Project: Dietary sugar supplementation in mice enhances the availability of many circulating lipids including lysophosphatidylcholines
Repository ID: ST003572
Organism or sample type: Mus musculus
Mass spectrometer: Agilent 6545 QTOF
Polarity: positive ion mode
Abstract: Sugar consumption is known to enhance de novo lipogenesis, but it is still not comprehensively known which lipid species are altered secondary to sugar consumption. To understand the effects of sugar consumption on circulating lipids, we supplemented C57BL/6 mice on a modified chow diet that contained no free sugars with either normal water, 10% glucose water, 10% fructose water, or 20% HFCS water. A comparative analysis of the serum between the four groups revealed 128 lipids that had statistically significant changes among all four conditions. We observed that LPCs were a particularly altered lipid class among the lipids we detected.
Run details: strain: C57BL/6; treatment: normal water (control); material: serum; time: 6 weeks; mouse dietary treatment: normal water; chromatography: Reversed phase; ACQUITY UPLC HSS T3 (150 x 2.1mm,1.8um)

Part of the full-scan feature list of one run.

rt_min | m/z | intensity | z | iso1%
2.44 | 380.2 | 4.7e2 | - | -
2.44 | 572.4 | 4.6e2 | - | -
2.45 | 616.5 | 1.7e3 | 1 | 37
2.45 | 313.2 | 1.2e3 | - | -
2.45 | 726.8 | 1.2e3 | - | -
2.45 | 542.4 | 1.1e3 | - | -
2.45 | 431.2 | 9.0e2 | - | -
2.46 | 902.8 | 6.0e2 | - | -
2.47 | 395.1 | 4.5e2 | - | -
2.47 | 444.3 | 3.7e2 | - | -
2.47 | 379.2 | 1.7e3 | - | -
2.47 | 475.3 | 1.3e3 | - | -
2.47 | 386.2 | 4.8e2 | - | -
2.47 | 394.3 | 3.7e2 | - | -
2.47 | 470.3 | 3.5e2 | - | -
2.47 | 404.2 | 3.0e2 | - | -
2.48 | 369.2 | 1.2e3 | - | -
2.49 | 456.3 | 1.4e3 | - | -
2.49 | 458.3 | 3.2e2 | - | -
2.51 | 393.8 | 6.8e2 | - | -
2.51 | 394.3 | 4.0e2 | - | -
2.51 | 394.8 | 4.0e2 | - | -
2.52 | 251.2 | 7.7e2 | - | -
2.52 | 357.2 | 5.3e2 | - | -
2.52 | 265.3 | 4.3e2 | - | -
2.52 | 786.5 | 4.2e2 | - | -
2.52 | 484.3 | 4.1e2 | - | -
2.52 | 457.3 | 4.0e2 | - | -
2.52 | 217.1 | 2.8e2 | - | -
2.52 | 1342.7 | 2.7e2 | - | -
2.52 | 1474.7 | 4.5e2 | - | -
2.52 | 269.2 | 4.4e2 | - | -
2.52 | 370.2 | 3.8e2 | - | -
2.53 | 297.2 | 9.1e2 | - | -
2.53 | 788.5 | 2.6e2 | - | -
2.54 | 990.7 | 2.7e2 | - | -
2.55 | 242.9 | 3.7e2 | - | -
2.56 | 251.2 | 1.2e3 | - | -
2.56 | 405.1 | 4.6e2 | - | -
2.56 | 371.3 | 4.0e2 | - | -
2.57 | 221.1 | 2.8e2 | - | -
2.57 | 323.1 | 5.0e2 | - | -
2.57 | 335.2 | 4.3e2 | - | -
2.58 | 282.3 | 6.6e2 | - | -
2.58 | 251.1 | 6.2e2 | - | -
2.58 | 279.2 | 5.3e2 | - | -
2.59 | 370.3 | 1.1e3 | - | -
2.59 | 1298.7 | 6.5e2 | - | -
2.59 | 256.3 | 4.6e2 | - | -
2.59 | 186.2 | 3.7e2 | - | -
2.60 | 487.4 | 6.9e2 | - | -
2.60 | 473.4 | 4.2e2 | - | -
2.61 | 334.3 | 5.7e2 | - | -
2.62 | 227.2 | 3.8e2 | - | -
2.62 | 880.8 | 3.3e2 | - | -
2.63 | 219.1 | 7.1e2 | - | -
2.63 | 764.8 | 2.7e2 | - | -
2.64 | 295.2 | 8.8e2 | - | -
2.64 | 1100.8 | 8.1e2 | - | -
2.65 | 588.8 | 4.2e2 | - | -
2.65 | 1452.7 | 3.6e2 | - | -
2.65 | 515.4 | 3.1e2 | - | -
2.66 | 412.9 | 2.7e2 | - | -
2.67 | 337.2 | 3.7e2 | - | -
2.67 | 804.5 | 3.5e2 | - | -
2.68 | 237.2 | 4.1e2 | - | -
2.69 | 231.3 | 5.4e2 | - | -
2.69 | 990.7 | 2.4e2 | - | -
2.71 | 848.5 | 3.0e2 | - | -
2.71 | 1518.6 | 2.6e2 | - | -
2.71 | 600.4 | 7.3e2 | - | -
2.71 | 382.3 | 3.6e2 | - | -
2.72 | 716.4 | 3.6e2 | - | -
2.73 | 674.5 | 1.0e3 | 1 | 39
2.73 | 534.3 | 3.0e2 | - | -
2.74 | 1452.7 | 3.0e2 | - | -
2.75 | 457.3 | 9.0e2 | - | -
2.76 | 471.3 | 7.9e2 | - | -
2.76 | 572.4 | 2.7e2 | - | -
2.76 | 528.9 | 8.1e2 | - | -
2.76 | 704.9 | 5.1e2 | - | -
2.78 | 386.2 | 7.0e2 | - | -
2.78 | 396.3 | 5.4e2 | - | -
2.79 | 299.2 | 4.2e2 | - | -
2.79 | 391.2 | 3.2e2 | - | -
2.80 | 313.1 | 9.4e2 | - | -
2.80 | 413.2 | 4.6e2 | - | -
2.80 | 566.8 | 3.1e2 | - | -
2.81 | 323.1 | 8.9e2 | - | -
2.81 | 610.8 | 2.6e2 | - | -
2.82 | 410.2 | 4.3e2 | - | -
2.82 | 242.2 | 3.5e2 | - | -
2.84 | 848.5 | 3.2e2 | - | -
2.84 | 880.8 | 2.4e2 | - | -
2.85 | 251.1 | 9.7e2 | - | -
2.85 | 424.2 | 2.9e2 | - | -
2.86 | 302.3 | 7.1e2 | - | -
2.86 | 328.1 | 6.7e2 | - | -
2.86 | 1078.8 | 5.6e2 | - | -
2.86 | 286.3 | 3.3e2 | - | -
